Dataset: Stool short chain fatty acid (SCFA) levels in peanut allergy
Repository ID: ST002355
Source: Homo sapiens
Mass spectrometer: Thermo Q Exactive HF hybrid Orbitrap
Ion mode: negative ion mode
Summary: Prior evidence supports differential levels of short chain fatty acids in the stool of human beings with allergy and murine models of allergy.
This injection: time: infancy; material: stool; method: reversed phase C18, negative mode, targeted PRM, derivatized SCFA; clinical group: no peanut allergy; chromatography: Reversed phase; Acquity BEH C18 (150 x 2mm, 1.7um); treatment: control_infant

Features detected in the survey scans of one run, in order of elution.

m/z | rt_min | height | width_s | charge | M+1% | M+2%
218.9340 | 8.87 | 5.8e3 | 21 | - | - | -
255.0332 | 8.87 | 5.3e3 | 13 | - | - | -
181.9732 | 8.88 | 2.2e4 | 8 | - | - | -
427.1798 | 8.88 | 8.3e3 | 2 | - | - | -
471.2423 | 8.88 | 7.4e3 | 3 | - | - | -
166.9258 | 8.88 | 6.2e3 | 9 | - | - | -
416.2293 | 8.88 | 5.5e3 | 3 | - | - | -
166.0136 | 8.88 | 5.6e3 | 4 | - | - | -
307.1187 | 8.88 | 5.2e3 | 1 | - | - | -
185.0061 | 8.89 | 8.7e3 | 26 | - | - | -
369.9468 | 8.89 | 7.7e3 | 3 | - | - | -
297.0598 | 8.89 | 6.9e3 | 2 | - | - | -
266.9101 | 8.89 | 5.5e3 | 28 | - | - | -
213.0223 | 8.89 | 8.0e3 | 34 | - | - | -
299.1599 | 8.90 | 1.6e4 | 6 | - | - | -
227.1285 | 8.90 | 8.6e3 | 13 | - | - | -
180.0295 | 8.90 | 7.8e3 | 19 | - | - | -
259.0136 | 8.90 | 5.5e3 | 3 | - | - | -
297.2444 | 8.91 | 8.9e3 | 9 | - | - | -
315.1443 | 8.91 | 6.0e3 | 13 | - | - | -
171.8311 | 8.91 | 8.0e3 | 3 | - | - | -
219.8622 | 8.91 | 5.3e3 | 15 | - | - | -
171.0192 | 8.91 | 5.5e3 | 3 | - | - | -
267.8869 | 8.91 | 5.5e3 | 13 | - | - | -
257.1394 | 8.92 | 1.5e4 | 8 | - | - | -
269.0854 | 8.92 | 6.4e3 | 6 | - | - | -
214.0182 | 8.92 | 5.3e3 | 2 | - | - | -
469.2267 | 8.92 | 9.9e3 | 4 | - | - | -
341.1217 | 8.92 | 5.6e3 | 3 | - | - | -
224.8826 | 8.92 | 5.5e3 | 14 | - | - | -
339.0735 | 8.92 | 5.4e3 | 1 | - | - | -
430.9284 | 8.93 | 5.6e3 | 10 | - | - | -
322.1409 | 8.94 | 2.6e4 | 3 | 1 | 21 | -
171.8310 | 8.94 | 9.4e3 | 2 | - | - | -
198.0787 | 8.94 | 6.2e3 | 15 | - | - | -
219.8451 | 8.94 | 5.5e3 | 4 | - | - | -
217.1078 | 8.95 | 5.2e3 | 4 | - | - | -
180.9293 | 8.95 | 7.1e3 | 6 | - | - | -
313.1118 | 8.96 | 1.8e4 | 5 | - | - | -
174.9139 | 8.96 | 1.4e4 | 11 | - | - | -
235.8611 | 8.96 | 9.0e3 | 11 | - | - | -
398.8868 | 8.96 | 5.1e3 | 4 | - | - | -
313.1656 | 8.96 | 2.2e4 | 12 | - | - | -
439.1411 | 8.96 | 7.8e3 | 12 | - | - | -
387.1147 | 8.96 | 5.7e3 | 9 | - | - | -
464.1173 | 8.97 | 1.8e4 | 3 | - | - | -
437.0984 | 8.97 | 1.6e4 | 3 | - | - | -
171.8307 | 8.97 | 8.0e3 | 3 | - | - | -
181.9757 | 8.97 | 2.7e4 | 21 | - | - | -
425.1620 | 8.97 | 9.7e3 | 5 | - | - | -
367.9066 | 8.97 | 5.5e3 | 6 | - | - | -
371.1173 | 8.98 | 9.3e3 | 5 | - | - | -
242.8748 | 8.98 | 7.0e3 | 2 | - | - | -
443.0961 | 8.98 | 8.9e3 | 2 | - | - | -
439.0954 | 8.98 | 6.3e3 | 2 | - | - | -
425.1257 | 8.98 | 5.7e3 | 8 | - | - | -
365.8892 | 8.98 | 5.3e3 | 4 | - | - | -
259.9094 | 8.98 | 5.2e3 | 4 | - | - | -
168.9194 | 8.98 | 5.9e3 | 3 | - | - | -
225.9153 | 8.99 | 6.9e3 | 15 | - | - | -
190.0139 | 8.99 | 6.3e3 | 7 | - | - | -
168.0294 | 8.99 | 5.8e3 | 15 | - | - | -
153.9323 | 8.99 | 5.1e3 | 2 | - | - | -
282.9498 | 9.00 | 7.5e3 | 27 | - | - | -
305.0984 | 9.00 | 9.1e3 | 4 | - | - | -
180.9290 | 9.00 | 6.9e3 | 10 | - | - | -
154.0136 | 9.00 | 6.8e3 | 35 | - | - | -
156.0657 | 9.00 | 6.1e3 | 8 | - | - | -
190.9040 | 9.00 | 5.2e3 | 11 | - | - | -
266.1147 | 9.01 | 7.5e3 | 2 | - | - | -
325.0793 | 9.01 | 5.8e3 | 11 | - | - | -
263.8894 | 9.02 | 8.5e3 | 58 | - | - | -
259.1552 | 9.02 | 8.2e3 | 4 | - | - | -
273.9234 | 9.02 | 5.3e3 | 6 | - | - | -
169.0862 | 9.02 | 5.2e3 | 4 | - | - | -
168.9194 | 9.02 | 5.1e3 | 2 | - | - | -
159.1017 | 9.02 | 1.6e4 | 19 | - | - | -
171.8311 | 9.03 | 9.0e3 | 4 | - | - | -
468.8969 | 9.03 | 5.4e3 | 14 | - | - | -
299.0204 | 9.03 | 5.3e3 | 5 | - | - | -
222.9108 | 9.03 | 5.1e3 | 21 | - | - | -
409.1305 | 9.03 | 1.3e4 | 4 | - | - | -
389.8919 | 9.03 | 5.4e3 | 2 | - | - | -
214.0182 | 9.04 | 5.4e3 | 4 | - | - | -
259.0137 | 9.04 | 5.2e3 | 9 | - | - | -
342.1462 | 9.04 | 2.2e4 | 5 | - | - | -
309.8565 | 9.04 | 7.7e3 | 59 | - | - | -
309.8701 | 9.04 | 5.9e3 | 7 | - | - | -
345.9019 | 9.04 | 5.5e3 | 6 | - | - | -
252.9965 | 9.05 | 2.1e4 | 77 | - | - | -
171.8310 | 9.05 | 8.6e3 | 3 | - | - | -
420.8414 | 9.05 | 1.1e4 | 60 | - | - | -
343.1389 | 9.05 | 7.0e3 | 6 | - | - | -
179.0342 | 9.05 | 5.8e3 | 13 | - | - | -
398.8867 | 9.05 | 5.7e3 | 4 | - | - | -
355.1587 | 9.06 | 2.5e4 | 27 | 1 | 23 | -
254.9056 | 9.06 | 7.2e3 | 49 | - | - | -
385.8800 | 9.06 | 5.2e3 | 4 | - | - | -
311.0961 | 9.06 | 2.5e4 | 6 | - | - | -
487.2375 | 9.06 | 1.9e4 | 3 | 1 | 26 | -
187.8729 | 9.06 | 1.0e4 | 19 | - | - | -
184.8949 | 9.06 | 6.3e3 | 3 | - | - | -
187.0137 | 9.07 | 5.4e3 | 12 | - | - | -
288.9005 | 9.07 | 6.8e3 | 58 | - | - | -
257.1758 | 9.07 | 5.2e3 | 6 | - | - | -
171.8310 | 9.08 | 9.7e3 | 3 | - | - | -
365.8892 | 9.08 | 6.6e3 | 3 | - | - | -
174.9961 | 9.08 | 1.2e4 | 6 | - | - | -
328.1307 | 9.08 | 6.0e3 | 3 | - | - | -
172.8295 | 9.08 | 5.9e3 | 42 | - | - | -
213.1128 | 9.08 | 5.2e3 | 4 | - | - | -
174.9154 | 9.09 | 6.6e3 | 1 | - | - | -
165.0548 | 9.09 | 5.4e3 | 17 | - | - | -
425.1620 | 9.10 | 8.5e3 | 6 | - | - | -
387.1062 | 9.10 | 6.6e3 | 2 | - | - | -
359.1705 | 9.10 | 6.1e3 | 4 | - | - | -
153.9323 | 9.10 | 5.5e3 | 9 | - | - | -
337.8891 | 9.11 | 5.4e3 | 22 | - | - | -
279.1801 | 9.11 | 5.3e3 | 12 | - | - | -
358.1777 | 9.11 | 1.8e4 | 5 | - | - | -
344.9791 | 9.11 | 9.3e3 | 7 | - | - | -
204.9662 | 9.11 | 6.0e3 | 23 | - | - | -
493.2245 | 9.12 | 1.4e4 | 3 | - | - | -
171.8311 | 9.12 | 1.1e4 | 3 | - | - | -
345.0319 | 9.12 | 5.7e3 | 2 | - | - | -
386.8625 | 9.12 | 5.6e3 | 20 | - | - | -
168.8354 | 9.13 | 7.4e3 | 57 | - | - | -
299.0263 | 9.13 | 7.0e3 | 2 | - | - | -
185.1176 | 9.13 | 5.4e3 | 6 | - | - | -
174.9144 | 9.14 | 9.9e3 | 1 | - | - | -
315.1443 | 9.14 | 7.3e3 | 5 | - | - | -
184.0074 | 9.14 | 5.4e3 | 2 | - | - | -
342.0512 | 9.14 | 1.4e4 | 3 | - | - | -
316.8969 | 9.14 | 5.5e3 | 3 | - | - | -
200.1287 | 9.14 | 5.5e3 | 8 | - | - | -
172.9823 | 9.15 | 5.1e3 | 3 | - | - | -
344.0489 | 9.15 | 9.2e3 | 3 | - | - | -
246.1576 | 9.15 | 8.1e3 | 2 | - | - | -
442.1483 | 9.15 | 6.1e3 | 2 | - | - | -
282.9535 | 9.15 | 5.5e3 | 11 | - | - | -
190.9040 | 9.15 | 5.4e3 | 3 | - | - | -
497.3488 | 9.16 | 7.6e3 | 2 | - | - | -
307.1501 | 9.16 | 6.4e3 | 2 | - | - | -
224.8827 | 9.16 | 5.2e3 | 5 | - | - | -
180.9289 | 9.16 | 7.0e3 | 5 | - | - | -
257.8191 | 9.16 | 1.3e4 | 58 | - | - | -
190.9466 | 9.16 | 1.1e4 | 49 | - | - | -
285.1167 | 9.16 | 1.0e4 | 5 | - | - | -
379.1199 | 9.16 | 8.7e3 | 6 | - | - | -
243.1479 | 9.16 | 8.6e3 | 2 | - | - | -
200.9858 | 9.16 | 7.2e3 | 59 | - | - | -
168.0294 | 9.16 | 5.2e3 | 2 | - | - | -
259.9093 | 9.16 | 5.2e3 | 4 | - | - | -
193.9316 | 9.17 | 5.3e3 | 13 | - | - | -
160.9346 | 9.18 | 1.8e4 | 48 | - | - | -
215.0921 | 9.18 | 6.0e3 | 3 | - | - | -
479.0727 | 9.18 | 1.3e4 | 2 | - | - | -
297.0615 | 9.18 | 1.1e4 | 9 | - | - | -
492.2583 | 9.18 | 1.0e4 | 3 | - | - | -
222.0517 | 9.18 | 6.3e3 | 2 | - | - | -
195.0599 | 9.18 | 6.1e3 | 5 | - | - | -
470.2761 | 9.19 | 2.0e4 | 2 | - | - | -
262.0469 | 9.19 | 1.1e4 | 3 | - | - | -
235.8610 | 9.19 | 8.5e3 | 5 | - | - | -
179.0342 | 9.19 | 6.2e3 | 5 | - | - | -
191.0707 | 9.19 | 6.2e3 | 5 | - | - | -
212.9105 | 9.19 | 5.6e3 | 5 | - | - | -
339.1272 | 9.19 | 1.4e4 | 14 | - | - | -
171.8313 | 9.19 | 9.2e3 | 5 | - | - | -
355.1221 | 9.20 | 2.2e4 | 8 | - | - | -
341.1791 | 9.20 | 1.1e4 | 23 | - | - | -
397.0784 | 9.20 | 6.6e3 | 20 | - | - | -
185.1175 | 9.20 | 5.7e3 | 2 | - | - | -
224.9127 | 9.20 | 5.4e3 | 9 | - | - | -
468.8969 | 9.20 | 5.3e3 | 3 | - | - | -
275.0749 | 9.20 | 1.4e4 | 4 | - | - | -
174.9963 | 9.20 | 1.2e4 | 8 | - | - | -
328.1834 | 9.20 | 9.5e3 | 19 | - | - | -
451.2706 | 9.20 | 8.7e3 | 3 | - | - | -
460.0864 | 9.20 | 7.0e3 | 15 | - | - | -
411.8938 | 9.20 | 5.7e3 | 8 | - | - | -
395.1301 | 9.21 | 6.3e3 | 14 | - | - | -
292.0940 | 9.21 | 5.8e3 | 3 | - | - | -
198.0787 | 9.21 | 5.2e3 | 5 | - | - | -
262.9117 | 9.21 | 2.7e4 | 68 | - | - | -
334.9925 | 9.21 | 2.7e4 | 2 | - | - | -
320.8910 | 9.21 | 1.3e4 | 60 | - | - | -
304.0915 | 9.21 | 9.9e3 | 3 | - | - | -
154.0136 | 9.21 | 6.0e3 | 9 | - | - | -
200.9190 | 9.21 | 5.5e3 | 1 | - | - | -
237.1009 | 9.22 | 2.2e4 | 3 | - | - | -
350.0971 | 9.22 | 9.8e3 | 3 | - | - | -
154.9227 | 9.22 | 8.0e3 | 58 | - | - | -
242.8747 | 9.22 | 7.8e3 | 13 | - | - | -
325.0790 | 9.22 | 6.5e3 | 5 | - | - | -
282.9364 | 9.22 | 5.8e3 | 3 | - | - | -
336.9900 | 9.22 | 5.4e3 | 1 | - | - | -
210.9831 | 9.22 | 5.1e3 | 4 | - | - | -
299.1600 | 9.22 | 2.1e4 | 19 | - | - | -
297.2443 | 9.22 | 1.2e4 | 9 | - | - | -
282.1095 | 9.22 | 1.1e4 | 3 | - | - | -
325.2882 | 9.22 | 7.0e3 | 13 | - | - | -
340.2033 | 9.22 | 7.0e3 | 13 | - | - | -
327.1915 | 9.22 | 1.9e4 | 16 | - | - | -
357.1087 | 9.22 | 1.1e4 | 20 | - | - | -
325.8622 | 9.23 | 9.7e3 | 60 | - | - | -
437.8486 | 9.23 | 5.5e3 | 10 | - | - | -
189.9205 | 9.23 | 1.3e4 | 61 | - | - | -
174.9255 | 9.23 | 5.3e3 | 2 | - | - | -
462.1631 | 9.24 | 8.3e3 | 3 | - | - | -
335.1478 | 9.25 | 1.4e4 | 2 | - | - | -
277.8767 | 9.25 | 1.2e4 | 60 | - | - | -
204.9562 | 9.25 | 1.1e4 | 3 | - | - | -
327.1636 | 9.25 | 1.1e4 | 15 | - | - | -
455.1425 | 9.25 | 9.8e3 | 14 | - | - | -
372.1569 | 9.25 | 1.5e4 | 6 | - | - | -
300.1521 | 9.25 | 1.5e4 | 21 | - | - | -
297.0625 | 9.25 | 1.5e4 | 2 | - | - | -
196.9433 | 9.25 | 1.0e4 | 7 | - | - | -
376.9039 | 9.25 | 9.2e3 | 60 | - | - | -
245.2192 | 9.26 | 2.4e4 | 1 | - | - | -
417.1122 | 9.26 | 1.5e4 | 2 | - | - | -
420.0678 | 9.27 | 1.7e4 | 2 | - | - | -
337.0572 | 9.28 | 2.8e4 | 5 | - | - | -
415.0734 | 9.28 | 2.5e4 | 5 | - | - | -
321.1765 | 9.28 | 2.5e4 | 4 | - | - | -
333.1766 | 9.28 | 2.5e4 | 5 | - | - | -
228.9026 | 9.28 | 2.2e4 | 5 | - | - | -
154.9953 | 9.28 | 1.6e4 | 4 | - | - | -
354.0784 | 9.28 | 1.4e4 | 3 | - | - | -
298.1521 | 9.29 | 2.6e4 | 4 | - | - | -
361.2081 | 9.29 | 2.4e4 | 4 | - | - | -
353.0879 | 9.29 | 1.8e4 | 3 | - | - | -
322.9138 | 9.29 | 1.7e4 | 5 | - | - | -
174.9140 | 9.29 | 1.6e4 | 12 | - | - | -
434.1314 | 9.29 | 1.4e4 | 6 | - | - | -
360.1571 | 9.29 | 2.6e4 | 6 | - | - | -
151.0391 | 9.29 | 2.5e4 | 20 | - | - | -
389.0771 | 9.29 | 2.2e4 | 4 | - | - | -
375.1187 | 9.29 | 2.0e4 | 3 | - | - | -
317.9515 | 9.29 | 1.9e4 | 4 | - | - | -
283.2200 | 9.29 | 1.6e4 | 5 | - | - | -
386.0886 | 9.29 | 1.6e4 | 3 | - | - | -
325.0868 | 9.30 | 2.9e4 | 5 | - | - | -
196.9458 | 9.30 | 2.4e4 | 5 | - | - | -
334.9115 | 9.30 | 2.3e4 | 3 | - | - | -
216.9368 | 9.30 | 2.1e4 | 6 | - | - | -
448.0420 | 9.30 | 2.3e4 | 5 | - | - | -
154.9895 | 9.30 | 1.7e4 | 31 | - | - | -
343.9061 | 9.30 | 1.6e4 | 7 | - | - | -
327.0847 | 9.31 | 2.6e4 | 6 | - | - | -
208.9324 | 9.31 | 2.3e4 | 5 | - | - | -
174.9967 | 9.31 | 1.4e4 | 11 | - | - | -
208.0723 | 9.31 | 1.4e4 | 14 | - | - | -
308.9163 | 9.31 | 2.9e4 | 15 | - | - | -
358.1473 | 9.31 | 2.7e4 | 4 | - | - | -
451.2704 | 9.31 | 2.6e4 | 2 | - | - | -
372.0225 | 9.31 | 2.3e4 | 1 | - | - | -
299.1596 | 9.32 | 2.6e4 | 6 | - | - | -
325.1115 | 9.32 | 2.2e4 | 3 | - | - | -
433.8714 | 9.32 | 1.3e4 | 13 | - | - | -
367.1363 | 9.32 | 1.3e4 | 13 | - | - | -
298.9433 | 9.32 | 1.1e4 | 13 | - | - | -
277.8767 | 9.32 | 9.8e3 | 12 | - | - | -
179.0341 | 9.32 | 6.3e3 | 2 | - | - | -
235.8609 | 9.33 | 9.1e3 | 2 | - | - | -
443.8655 | 9.33 | 1.3e4 | 13 | - | - | -
343.8672 | 9.33 | 1.1e4 | 12 | - | - | -
223.9017 | 9.33 | 8.3e3 | 11 | - | - | -
176.8165 | 9.34 | 1.4e4 | 13 | - | - | -
297.0609 | 9.34 | 1.3e4 | 3 | - | - | -
171.1018 | 9.34 | 1.3e4 | 6 | - | - | -
244.2208 | 9.34 | 1.3e4 | 2 | - | - | -
229.8740 | 9.34 | 1.2e4 | 11 | - | - | -
239.1287 | 9.34 | 8.5e3 | 8 | - | - | -
180.9287 | 9.34 | 7.3e3 | 2 | - | - | -
395.1298 | 9.34 | 6.2e3 | 2 | - | - | -
367.9066 | 9.34 | 5.2e3 | 9 | - | - | -
250.8873 | 9.34 | 1.1e4 | 11 | - | - | -
291.8838 | 9.34 | 9.6e3 | 7 | - | - | -
497.3488 | 9.34 | 8.9e3 | 2 | - | - | -
495.0987 | 9.34 | 8.4e3 | 8 | - | - | -
449.0142 | 9.34 | 7.1e3 | 2 | - | - | -
358.1413 | 9.34 | 6.4e3 | 10 | - | - | -
225.9153 | 9.34 | 6.4e3 | 5 | - | - | -
271.9211 | 9.35 | 2.5e4 | 78 | - | - | -
341.1791 | 9.35 | 1.2e4 | 11 | - | - | -
257.1029 | 9.35 | 1.1e4 | 2 | - | - | -
350.0971 | 9.35 | 1.0e4 | 2 | - | - | -
325.9064 | 9.35 | 8.9e3 | 11 | - | - | -
150.9459 | 9.35 | 7.1e3 | 11 | - | - | -
241.0539 | 9.35 | 6.8e3 | 10 | - | - | -
316.1271 | 9.35 | 5.4e3 | 2 | - | - | -
179.9355 | 9.35 | 1.8e4 | 14 | - | - | -
199.9357 | 9.35 | 1.1e4 | 13 | - | - | -
181.9167 | 9.35 | 1.1e4 | 13 | - | - | -
154.9952 | 9.35 | 1.1e4 | 12 | - | - | -
324.8823 | 9.35 | 7.6e3 | 10 | - | - | -
266.9101 | 9.35 | 5.4e3 | 3 | - | - | -
287.9057 | 9.35 | 5.3e3 | 2 | - | - | -
237.1009 | 9.35 | 2.5e4 | 4 | - | - | -
304.0915 | 9.35 | 1.9e4 | 3 | - | - | -
248.9185 | 9.35 | 1.3e4 | 11 | - | - | -
228.9599 | 9.35 | 1.1e4 | 12 | - | - | -
286.9699 | 9.35 | 8.6e3 | 5 | - | - | -
242.8746 | 9.35 | 6.9e3 | 5 | - | - | -
315.1239 | 9.36 | 2.5e4 | 3 | - | - | -
266.9239 | 9.36 | 2.2e4 | 13 | - | - | -
297.2442 | 9.36 | 1.4e4 | 6 | - | - | -
199.9207 | 9.36 | 9.3e3 | 11 | - | - | -
160.8411 | 9.36 | 6.7e3 | 2 | - | - | -
363.8695 | 9.36 | 6.2e3 | 3 | - | - | -
174.9256 | 9.36 | 5.8e3 | 3 | - | - | -
334.9925 | 9.36 | 2.3e4 | 4 | - | - | -
331.9325 | 9.36 | 1.9e4 | 14 | - | - | -
282.1095 | 9.36 | 1.9e4 | 3 | - | - | -
302.8992 | 9.36 | 1.6e4 | 12 | - | - | -
423.0995 | 9.36 | 8.4e3 | 11 | - | - | -
193.9261 | 9.36 | 8.2e3 | 11 | - | - | -
344.1619 | 9.36 | 7.5e3 | 11 | - | - | -
208.0611 | 9.36 | 7.3e3 | 11 | - | - | -
381.0267 | 9.36 | 7.0e3 | 2 | - | - | -
290.8735 | 9.36 | 6.6e3 | 8 | - | - | -
156.0657 | 9.36 | 5.9e3 | 6 | - | - | -
160.8918 | 9.36 | 5.8e3 | 3 | - | - | -
245.0934 | 9.37 | 1.7e4 | 5 | - | - | -
273.1708 | 9.37 | 1.2e4 | 3 | - | - | -
220.9125 | 9.37 | 1.1e4 | 12 | - | - | -
176.8833 | 9.37 | 9.3e3 | 12 | - | - | -
187.9337 | 9.37 | 9.3e3 | 12 | - | - | -
383.1115 | 9.37 | 9.2e3 | 3 | - | - | -
361.2023 | 9.37 | 8.0e3 | 3 | - | - | -
288.9005 | 9.37 | 6.1e3 | 5 | - | - | -
361.1295 | 9.37 | 6.0e3 | 2 | - | - | -
179.9804 | 9.37 | 5.3e3 | 2 | - | - | -
160.9346 | 9.37 | 1.9e4 | 12 | - | - | -
226.1527 | 9.37 | 1.6e4 | 7 | - | - | -
232.9316 | 9.37 | 1.2e4 | 13 | - | - | -
174.9144 | 9.37 | 1.1e4 | 2 | - | - | -
324.9427 | 9.37 | 7.9e3 | 9 | - | - | -
180.9295 | 9.37 | 6.5e3 | 2 | - | - | -
288.9534 | 9.37 | 6.4e3 | 10 | - | - | -
199.9391 | 9.37 | 6.3e3 | 3 | - | - | -
451.1306 | 9.37 | 6.2e3 | 2 | - | - | -
323.9004 | 9.37 | 5.7e3 | 4 | - | - | -
327.1272 | 9.38 | 2.0e4 | 9 | - | - | -
201.9056 | 9.38 | 1.4e4 | 13 | - | - | -
261.8923 | 9.38 | 9.8e3 | 10 | - | - | -
339.9090 | 9.38 | 6.2e3 | 3 | - | - | -
199.8990 | 9.38 | 1.2e4 | 12 | - | - | -
207.9756 | 9.38 | 8.1e3 | 11 | - | - | -
469.9130 | 9.38 | 6.1e3 | 2 | - | - | -
469.2267 | 9.39 | 1.7e4 | 3 | - | - | -
219.9497 | 9.39 | 8.3e3 | 10 | - | - | -
156.9244 | 9.39 | 8.2e3 | 5 | - | - | -
190.8877 | 9.39 | 6.5e3 | 6 | - | - | -
198.0787 | 9.39 | 5.7e3 | 4 | - | - | -
208.9341 | 9.39 | 1.7e4 | 13 | - | - | -
382.1308 | 9.39 | 1.3e4 | 13 | - | - | -
395.1676 | 9.39 | 7.4e3 | 10 | - | - | -
168.9481 | 9.39 | 7.0e3 | 3 | - | - | -
356.1153 | 9.39 | 6.9e3 | 10 | - | - | -
218.9340 | 9.39 | 5.6e3 | 4 | - | - | -
249.9047 | 9.39 | 5.4e3 | 1 | - | - | -
163.9405 | 9.39 | 5.2e3 | 1 | - | - | -
163.8965 | 9.40 | 2.4e4 | 11 | - | - | -
215.9298 | 9.40 | 2.3e4 | 2 | - | - | -
187.0969 | 9.40 | 1.8e4 | 15 | - | - | -
361.8724 | 9.40 | 1.7e4 | 13 | - | - | -
197.9225 | 9.40 | 1.6e4 | 12 | - | - | -
271.1552 | 9.40 | 1.4e4 | 2 | - | - | -
265.8899 | 9.40 | 1.3e4 | 11 | - | - | -
257.8191 | 9.40 | 1.2e4 | 10 | - | - | -
293.8850 | 9.40 | 1.2e4 | 11 | - | - | -
325.2887 | 9.40 | 8.8e3 | 5 | - | - | -
333.8983 | 9.40 | 8.4e3 | 11 | - | - | -
272.8989 | 9.40 | 7.7e3 | 10 | - | - | -
237.8974 | 9.40 | 6.3e3 | 7 | - | - | -
356.9241 | 9.40 | 5.7e3 | 3 | - | - | -
432.8653 | 9.40 | 5.5e3 | 6 | - | - | -
250.1447 | 9.40 | 2.3e4 | 14 | - | - | -
425.1620 | 9.40 | 2.1e4 | 3 | - | - | -
217.9277 | 9.40 | 2.0e4 | 3 | - | - | -
265.9106 | 9.40 | 1.3e4 | 11 | - | - | -
221.9025 | 9.40 | 8.5e3 | 12 | - | - | -
171.8311 | 9.40 | 7.6e3 | 5 | - | - | -
168.8354 | 9.40 | 5.9e3 | 9 | - | - | -
444.8914 | 9.40 | 5.5e3 | 2 | - | - | -
371.1899 | 9.41 | 7.0e3 | 6 | - | - | -
217.8652 | 9.41 | 2.6e4 | 11 | - | - | -
488.0812 | 9.41 | 8.5e3 | 11 | - | - | -
497.3489 | 9.41 | 7.3e3 | 2 | - | - | -
313.1282 | 9.41 | 5.5e3 | 3 | - | - | -
245.2297 | 9.42 | 6.4e3 | 2 | - | - | -
352.8537 | 9.43 | 2.2e4 | 15 | - | - | -
159.0653 | 9.43 | 1.5e4 | 13 | - | - | -
307.8905 | 9.43 | 8.9e3 | 10 | - | - | -
403.8785 | 9.43 | 6.2e3 | 5 | - | - | -
214.1071 | 9.43 | 6.0e3 | 4 | - | - | -
445.0729 | 9.43 | 1.4e4 | 3 | - | - | -
